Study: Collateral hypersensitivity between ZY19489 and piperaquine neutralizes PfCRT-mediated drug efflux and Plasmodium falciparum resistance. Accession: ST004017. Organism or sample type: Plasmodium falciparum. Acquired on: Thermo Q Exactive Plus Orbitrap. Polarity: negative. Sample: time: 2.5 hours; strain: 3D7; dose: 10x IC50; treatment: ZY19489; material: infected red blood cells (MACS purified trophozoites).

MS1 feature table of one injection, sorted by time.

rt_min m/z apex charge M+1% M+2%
7.85 362.168 6.5e4 - - -
7.86 272.156 1.0e5 - - -
7.86 274.153 6.6e4 - - -
7.87 144.870 9.9e4 - - -
7.87 117.020 9.7e4 - - -
7.87 364.165 8.7e4 1 16 48
7.88 92.928 2.2e5 - - -
7.88 94.925 1.5e5 - - -
7.88 116.036 1.1e5 - - -
7.88 146.867 8.4e4 - - -
7.91 233.078 7.3e4 - - -
7.92 88.040 7.6e4 - - -
7.92 249.882 6.8e4 - - -
7.93 136.027 3.1e5 - - -
7.93 252.881 1.0e5 - - -
7.93 228.965 1.0e5 - - -
7.93 125.001 9.4e4 - - -
7.93 268.984 7.1e4 - - -
7.93 250.881 6.5e4 - - -
7.93 246.883 5.9e4 - - -
7.94 114.025 3.0e5 - - -
7.95 186.046 5.7e5 1 8 27
7.95 179.034 5.7e5 - - -
7.95 178.038 2.8e5 - - -
7.95 181.030 2.1e5 - - -
7.95 180.034 1.1e5 - - -
7.95 149.043 8.3e4 - - -
7.96 146.983 4.2e5 - - -
7.96 134.031 3.6e5 - - -
7.96 179.056 3.1e5 1 7 -
7.96 119.035 2.6e5 - - -
7.96 132.035 1.4e5 - - -
7.96 189.058 1.1e5 - - -
7.96 191.037 9.2e4 - - -
7.96 161.024 9.2e4 - - -
7.96 159.028 6.5e4 - - -
7.97 133.032 6.0e5 1 5 4
7.97 171.028 5.2e5 1 10 42
7.97 190.053 1.8e5 - - -
7.97 148.980 1.5e5 - - -
7.97 202.039 1.1e5 - - -
7.97 205.031 8.2e4 - - -
7.98 157.012 1.5e5 - - -
7.99 177.039 9.5e4 - - -
8.02 105.019 8.7e4 - - -
8.03 199.038 6.2e5 1 6 -
8.05 325.116 9.6e4 - - -
8.07 164.012 1.2e5 - - -
8.07 185.994 1.0e5 - - -
8.07 210.039 8.9e4 - - -
8.07 209.059 7.5e4 - - -
8.08 144.030 3.3e5 - - -
8.08 149.047 1.3e5 - - -
8.08 126.020 6.0e4 - - -
8.09 116.973 1.3e5 - - -
8.09 140.994 9.0e4 - - -
8.09 154.015 8.4e4 - - -
8.12 264.138 1.0e5 - - -
8.13 155.012 1.2e5 - - -
8.14 133.051 1.1e5 - - -
8.16 159.011 6.8e4 - - -
8.20 229.012 1.9e5 - - -
8.20 225.114 6.4e4 - - -
8.22 153.016 3.7e5 - - -
8.22 152.019 2.9e5 - - -
8.22 176.037 2.0e5 - - -
8.22 211.002 1.3e5 - - -
8.22 178.973 7.0e4 - - -
8.23 334.034 3.7e5 1 13 -
8.30 219.144 7.0e4 - - -
8.33 239.129 1.1e5 - - -
8.35 159.067 8.8e4 - - -
8.39 103.040 6.5e5 1 5 -
8.40 185.043 8.1e4 - - -
8.41 155.108 3.6e5 - - -
8.44 101.005 7.4e4 - - -
8.44 225.114 6.2e4 - - -
8.45 175.098 5.9e4 - - -
8.47 150.024 9.7e4 - - -
8.49 151.020 1.3e5 - - -
8.49 209.005 8.7e4 - - -
8.49 196.026 7.9e4 - - -
8.50 127.002 3.4e5 - - -
8.51 147.047 6.3e4 - - -
8.52 151.023 1.4e5 - - -
8.59 197.023 8.1e4 - - -
8.60 133.051 7.4e4 - - -
8.61 203.083 5.5e5 1 11 -
8.62 175.042 1.7e5 - - -
8.71 134.048 2.5e5 - - -
8.71 184.002 1.1e5 - - -
8.71 328.059 7.6e4 - - -
8.72 306.077 6.5e5 1 11 5
8.83 177.021 6.9e4 - - -
8.84 195.027 6.4e4 - - -
8.85 112.986 1.6e5 - - -
8.85 104.021 1.1e5 - - -
8.85 165.039 6.5e4 - - -
8.89 142.020 1.5e5 - - -
8.96 105.017 2.1e5 - - -
9.09 155.072 6.2e5 - - -
9.09 88.049 1.3e5 - - -
9.09 322.045 9.4e4 - - -
9.09 169.049 6.9e4 - - -
9.12 259.023 7.0e4 - - -
9.18 100.934 1.0e5 - - -
9.20 223.020 1.8e5 - - -
9.20 130.051 6.3e4 - - -
9.21 280.177 9.4e4 - - -
9.22 155.002 3.8e5 - - -
9.23 143.108 5.5e5 - - -
9.23 159.939 5.9e4 - - -
9.29 306.193 7.8e4 - - -
9.33 149.047 8.9e4 - - -
9.34 308.209 8.1e4 - - -
9.35 161.914 9.2e4 - - -
9.36 245.895 7.4e4 - - -
9.36 219.978 6.7e4 - - -
9.37 146.966 6.4e5 - - -
9.37 143.992 3.2e5 - - -
9.37 124.984 2.4e5 - - -
9.37 243.900 2.1e5 - - -
9.38 326.194 5.8e5 1 12 -
9.43 149.047 9.0e4 - - -
9.47 322.188 8.2e4 1 18 -
9.48 217.003 5.3e5 - - -
9.49 115.077 4.0e5 - - -
9.49 100.041 1.0e5 - - -
9.50 175.042 1.1e5 - - -
9.50 204.124 9.9e4 - - -
9.50 140.108 9.0e4 - - -
9.74 226.146 4.7e5 - - -
9.82 171.103 5.8e5 - - -
9.84 662.606 2.5e5 1 9 -
9.84 993.659 1.2e5 2 71 -
9.86 218.140 5.9e5 - - -
9.86 694.131 9.0e4 1 28 -
9.87 540.055 2.3e5 1 16 3
9.87 744.108 8.3e4 1 27 -
9.92 255.234 6.5e5 - - -
9.92 226.145 5.1e5 - - -
9.92 217.004 4.1e5 - - -
9.95 171.103 5.7e5 - - -
9.99 217.004 4.6e5 - - -
10.03 171.103 5.7e5 - - -
10.03 141.092 3.3e5 - - -
10.04 239.130 7.2e4 - - -
10.13 214.182 4.2e5 - - -
10.19 171.103 5.8e5 - - -
10.25 214.182 5.3e5 - - -
10.34 171.103 5.6e5 - - -
10.35 214.182 5.7e5 - - -
10.41 214.182 6.1e5 - - -
10.41 171.103 5.9e5 - - -
10.48 214.182 6.2e5 - - -
10.49 171.103 5.7e5 - - -
10.55 145.051 3.0e5 1 7 -
10.58 214.182 6.4e5 - - -
10.58 171.103 6.1e5 - - -
10.68 217.004 5.6e5 - - -
10.83 171.103 6.1e5 - - -
10.89 323.030 4.4e5 1 11 -
10.94 171.103 6.0e5 - - -
11.07 171.103 6.0e5 - - -
11.21 362.052 2.9e5 1 10 -
11.22 369.023 7.0e4 - - -
11.25 171.103 6.2e5 - - -
11.35 214.182 6.4e5 - - -
11.35 217.004 4.6e5 - - -
11.46 171.067 9.6e4 - - -
11.47 145.051 7.1e4 - - -
11.50 172.901 1.2e5 - - -
11.52 174.899 1.2e5 - - -
11.53 339.041 1.2e5 1 9 -
11.54 204.943 6.6e4 - - -
11.56 160.936 2.7e5 - - -
11.57 159.939 7.1e4 - - -
11.58 261.039 4.0e5 1 7 -
11.60 259.023 6.5e4 - - -
11.61 158.026 7.2e4 - - -
11.64 248.034 6.0e4 - - -
11.65 202.988 5.4e5 - - -
11.65 210.151 2.4e5 1 13 -
11.68 299.007 2.5e5 1 9 -
11.69 284.991 1.3e5 - - -
11.71 219.088 2.1e5 - - -
11.71 234.976 9.8e4 - - -
11.71 201.026 8.2e4 - - -
11.72 188.972 1.1e5 - - -
11.73 220.996 6.7e4 - - -
11.74 374.993 7.1e4 - - -
11.75 346.057 6.2e5 1 11 -
11.80 202.988 6.2e5 - - -
11.80 219.088 2.1e5 - - -
11.83 143.035 6.9e4 - - -
11.85 171.103 6.2e5 - - -
11.97 116.036 8.5e4 - - -
11.99 218.104 9.5e4 1 10 -
12.02 159.067 3.9e5 1 9 -
12.02 265.091 6.7e4 - - -
